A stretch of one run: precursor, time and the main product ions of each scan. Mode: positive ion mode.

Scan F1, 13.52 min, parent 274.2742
274.2766 100
224.1114 10
155.1074 9
121.1007 8
257.1434 6
272.2797 6
222.0085 6
163.1064 6
202.0857 6
226.0905 5

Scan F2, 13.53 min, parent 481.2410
479.2183 100
479.2652 92
237.1138 88
307.1611 71
177.0890 64
179.0665 56
181.0874 55
337.2011 54
251.0697 52
219.1017 51

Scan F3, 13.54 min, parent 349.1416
349.1393 100
347.1869 13
347.1530 12
289.1392 11
347.2171 8
290.1492 8
347.1280 8
174.9871 7
291.1182 7
314.1968 7

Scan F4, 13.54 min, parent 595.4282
595.4297 100
593.2798 49
181.0825 9
506.2227 9
533.2470 8
245.1186 7
308.2921 7
388.1849 6
139.0972 6
593.5974 6

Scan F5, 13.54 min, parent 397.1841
395.2079 100
397.1807 78
123.0394 48
195.1006 34
209.0771 32
395.1588 28
207.0957 26
223.0971 25
237.1057 23
118.0858 22

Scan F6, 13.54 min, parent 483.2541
481.2532 100
483.2558 69
123.0413 36
253.0929 20
123.0818 19
125.0214 19
251.1248 19
441.3046 17
239.0890 17
223.0905 15

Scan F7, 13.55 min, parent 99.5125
97.0096 100
83.9985 38
88.0042 36
98.0067 20
79.0000 17
79.9946 10

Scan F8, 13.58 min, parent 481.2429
479.2677 100
193.0836 73
195.0996 73
223.0917 69
235.1325 66
251.0693 65
221.1143 49
317.2500 49
228.2381 47
191.0699 45

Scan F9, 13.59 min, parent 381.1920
313.1470 100
381.1920 70
257.0820 56
379.2118 54
379.1691 40
271.0947 35
379.2567 32
314.1470 29
295.1537 28
223.0928 25

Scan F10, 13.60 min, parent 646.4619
646.4599 100
643.5284 24
644.5678 23
643.4009 12
643.3324 10
588.5755 9
195.1013 9
435.2813 9
347.1413 8
177.0872 8

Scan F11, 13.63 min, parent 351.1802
349.1385 100
351.1796 96
349.2015 47
349.1748 34
179.1433 24
293.1360 18
349.1074 13
294.9857 11
296.0766 11
295.1540 11

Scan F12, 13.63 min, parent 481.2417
481.2410 100
123.0432 57
479.2216 56
237.1155 37
479.2705 27
137.0594 24
478.3658 23
293.1320 21
479.3610 21
478.2678 21

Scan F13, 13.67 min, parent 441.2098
441.2101 100
123.0407 79
439.2329 47
237.1088 43
439.1825 31
163.1146 29
351.1820 27
263.1105 27
179.0694 26
311.1455 21

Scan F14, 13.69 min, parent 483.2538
481.2422 100
307.1450 50
481.2969 37
440.8237 34
480.2750 32
255.1289 27
237.1139 24
351.1694 24
253.1450 23
193.0816 22

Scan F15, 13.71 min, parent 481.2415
481.2419 100
479.2225 56
479.2631 38
137.0598 35
181.0856 27
237.1072 25
441.1052 22
441.3064 22
251.0640 22
239.1189 21

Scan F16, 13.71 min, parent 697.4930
697.5001 100
695.6989 33
573.4889 33
694.7073 29
123.0413 23
574.4956 21
575.4932 18
311.1576 14
676.6049 14
282.3125 13

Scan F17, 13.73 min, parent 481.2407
481.2410 100
479.2635 45
479.2184 39
293.1326 28
253.1095 20
293.1574 20
121.0599 19
441.1297 19
236.1326 19
307.1990 18

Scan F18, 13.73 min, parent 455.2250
123.0429 100
453.2305 75
197.0811 64
251.1252 53
137.0569 51
207.0708 51
453.3879 50
181.0864 49
195.0618 48
235.0903 48

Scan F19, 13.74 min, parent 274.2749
274.2777 100
256.1440 10
202.0879 9
256.2652 7
266.2460 6
106.0835 6
260.0500 6
230.0475 5
235.1314 5
133.9229 5

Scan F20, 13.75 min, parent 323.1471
323.1495 100
281.0757 23
321.1685 12
321.1943 8
321.1336 8
321.0938 7
265.1090 5
237.1071 5
305.1816 5
177.0550 4

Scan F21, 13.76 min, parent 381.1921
381.1978 100
313.1463 57
379.1696 34
379.2102 21
321.1695 21
379.2462 19
123.0427 19
183.0609 16
237.1096 16
193.0869 15

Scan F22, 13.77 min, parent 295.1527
295.1484 100
293.1361 27
195.1031 20
237.1049 20
179.1023 17
235.0931 16
181.0912 15
236.1279 15
178.0925 13
123.0804 12

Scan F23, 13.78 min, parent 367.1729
367.1760 100
365.1955 67
137.0574 66
123.0399 52
237.1148 41
365.1470 39
179.0686 24
255.1304 23
209.0732 22
125.0182 19

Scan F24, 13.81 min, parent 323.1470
323.1467 100
281.0805 15
321.1651 10
123.0382 9
299.1002 8
294.0795 7
321.1320 7
193.0903 6
261.9032 6
253.0504 5

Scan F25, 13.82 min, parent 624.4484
624.4502 100
621.3136 32
622.3063 21
622.0338 18
340.3601 8
561.2846 7
622.4752 7
461.2406 6
540.0033 5
123.0394 5

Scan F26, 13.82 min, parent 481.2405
479.2333 100
251.0669 80
235.1334 60
123.0430 53
195.0966 47
321.1259 47
479.3724 47
153.0537 42
139.0808 41
479.3268 41

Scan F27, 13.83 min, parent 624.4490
624.4498 100
621.3106 27
622.3101 13
622.0344 7
622.0637 6
209.0772 6
621.9591 5
403.3307 5
153.0578 5
291.2070 5

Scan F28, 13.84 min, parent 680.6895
680.6879 100
123.0459 24
235.1306 23
284.2992 23
387.2010 22
294.3129 22
335.2199 22
117.0916 20
678.4082 20
677.5020 20

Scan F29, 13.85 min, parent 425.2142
425.2156 100
423.1969 61
423.2307 50
295.1554 49
123.0410 44
237.1101 43
251.1271 39
193.0849 35
179.0683 32
181.0827 26

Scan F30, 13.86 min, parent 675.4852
675.4847 100
672.6095 24
673.5762 22
537.3992 21
123.0409 20
137.0540 18
311.1463 15
282.2782 15
672.5581 15
673.3397 13

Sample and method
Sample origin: Citrus sinensis
MS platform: maXis 4G
Preparation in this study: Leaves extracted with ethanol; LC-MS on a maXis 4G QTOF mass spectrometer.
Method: maXis 4G LC-MS
Material: leaf
Extract: ethanol
Dataset: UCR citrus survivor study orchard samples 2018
